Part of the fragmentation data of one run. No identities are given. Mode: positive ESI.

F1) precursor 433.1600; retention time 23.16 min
377.1406	100
320.9863	53
322.8975	25
279.1208	22
415.2183	14
244.9627	11
215.1488	10
335.2607	9
223.0429	7
225.0221	7
416.3176	5
376.2088	5
226.0392	4
319.0453	4
401.2867	3
210.9189	3
209.0874	3
321.8866	3
338.3396	2
227.0759	2
271.2283	2
387.2481	2
378.2481	1
373.2369	1
389.4494	1
159.1210	1
187.2236	1
417.1919	1
193.0235	1
388.2403	1
394.4239	1
323.7110	1

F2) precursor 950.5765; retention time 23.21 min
886.7935	100
347.3523	67
918.6144	51
271.1133	41
405.2967	38
231.1127	31
289.1800	31
933.7006	28
233.2325	26
465.4141	24
932.8413	22
579.3075	21
722.4803	18
521.4317	17
349.2723	17
914.4783	16
541.4660	16
894.4601	14
503.4539	13
407.3259	13
735.8323	12
695.6505	12
825.3221	12
291.2731	12
483.3453	11
734.1760	10
445.2159	10
811.6011	9
869.7456	9
283.3443	8
657.5540	8
637.4748	8
705.3896	8
351.4250	8
779.7223	7
273.3047	7

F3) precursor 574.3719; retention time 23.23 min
487.3842	100
557.4028	72
556.3986	53
539.5288	39
529.5452	23
431.4005	23
538.5159	20
516.3032	18
346.2473	18
511.3998	18
514.2498	17
403.4589	13
515.4904	9
411.3780	9
518.4036	9
542.5499	9
561.2169	8
175.0826	8
532.4842	7
472.3588	7
460.5504	6
345.2106	6
531.6194	5
552.7549	5
439.4606	5
481.5142	5
513.0309	5
486.7393	5
353.4366	5
297.3580	5
315.1223	5
367.4437	5
427.4248	5
441.4342	5
497.3594	4
357.2226	4

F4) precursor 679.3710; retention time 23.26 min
662.4636	100
661.3658	54
623.3778	33
673.2483	19
629.8609	17
586.0174	17
382.2727	16
451.2726	14
644.4584	13
616.8415	12
304.3463	10
448.0152	10
294.3531	10
641.7248	9
450.5498	9
422.9639	9
479.9846	8
184.0938	8
336.2095	8
219.1102	8
633.3641	7
581.5127	7
147.0098	7
620.5008	7
671.2401	7
599.1757	7
220.1767	7
177.0541	7
357.0386	7
436.0223	6
257.2924	6
413.2368	6
402.1648	6
353.2281	6
221.1514	6
292.1891	6

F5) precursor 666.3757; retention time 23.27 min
621.3160	100
509.1897	40
565.2534	17
335.1801	11
279.1170	9
453.1273	7
271.2081	6
433.1582	5
223.0541	3
215.1449	3
117.0922	2

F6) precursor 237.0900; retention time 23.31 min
116.9691	100
195.0380	47
134.9798	12
152.9906	3
118.9847	1

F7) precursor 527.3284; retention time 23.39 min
510.3311	100
398.0887	78
191.0901	69
454.1523	62
509.6106	20
135.0287	5
149.0781	3
163.1520	2
398.7465	2
452.6626	2
471.2515	2
276.0586	1
455.0860	1
396.0551	1
511.1215	1

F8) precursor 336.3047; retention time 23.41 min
319.2904	100
318.3656	30
280.2601	7
295.2366	6
205.1366	3
206.1532	3
224.1820	3
223.1551	3
279.2238	3
300.7339	3
281.2024	2
123.1476	2
249.1558	2
320.1957	2
276.2138	2
199.2122	2
294.3044	2
212.1971	2
235.1744	1
165.1502	1
228.0397	1
170.1937	1
272.3061	1
176.8179	1
225.0106	1
149.0773	1
323.9857	1
209.2000	1
182.1993	1
193.1935	1
179.1377	1
291.1312	1

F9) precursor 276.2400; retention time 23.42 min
259.1826	100
241.1782	25
258.1743	10
161.1162	7
175.1666	6
231.2108	5
149.0993	4
217.1432	4
163.1194	4
177.1988	3
135.0587	3
220.1834	3
259.8890	2
147.0628	2
194.1359	2
159.1279	1
203.2449	1
185.1985	1

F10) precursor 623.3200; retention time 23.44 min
567.2719	100
417.0963	61
511.1957	32
566.2830	26
434.1577	21
510.2628	14
433.2430	11
337.1526	10
435.1135	10
336.1709	10
361.1110	9
605.4530	6
272.1827	6
335.1770	5
273.2374	5
271.2419	5
454.1486	4
614.7918	4
242.2358	3
243.2025	3
565.5191	3
241.1829	3
509.2634	3
378.0621	3
280.1440	3
606.5270	3
216.1031	2
455.1363	2
295.1878	2
215.1401	2
352.1834	2
296.1445	2
568.3070	2
279.0401	2
591.1669	1
281.1287	1

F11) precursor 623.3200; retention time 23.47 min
567.3069	100
417.1703	44
511.2429	34
566.3444	27
434.2068	19
510.2870	18
433.1944	13
435.2520	11
336.1950	8
272.2461	8
337.1893	8
273.1796	6
242.2617	6
335.2679	5
361.0764	5
605.5500	5
271.2074	5
509.3246	5
241.2038	4
454.1574	3
243.1669	3
216.1580	3
215.1463	3
565.3112	3
279.1473	3
281.2063	3
280.0934	3
614.5631	3
455.3671	2
453.2740	2
606.4353	2
295.1243	2
378.2346	2
377.2281	2
559.5005	2
353.2371	2

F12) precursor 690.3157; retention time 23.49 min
634.3614	100
672.4502	80
673.3632	72
627.5201	40
509.3963	38
318.3560	35
643.5828	27
334.1302	27
564.6575	25
274.1005	24
496.3168	23
626.7948	22
599.3242	21
549.4180	21
572.5820	19
590.8067	19
379.3517	19
220.0404	19
646.4329	17
573.7487	17
602.5002	16
674.0792	16
587.2117	15
566.5531	15
578.5110	14
541.5654	14
283.3438	14
331.1448	14
655.4002	13
326.2977	13
460.3599	13
183.9964	13
342.1450	13
505.1806	12
335.3073	12
402.4085	12

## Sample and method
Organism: Mus musculus
Mass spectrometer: LTQ Orbitrap Velos
Preparation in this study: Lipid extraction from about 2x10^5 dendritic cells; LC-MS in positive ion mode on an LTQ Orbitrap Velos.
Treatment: mock inoculum
Material: dendritic cells
Method: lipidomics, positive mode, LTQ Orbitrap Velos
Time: 12 h
Data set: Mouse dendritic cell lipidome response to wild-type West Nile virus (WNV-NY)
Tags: omics, proteomics, West Nile virus
Repository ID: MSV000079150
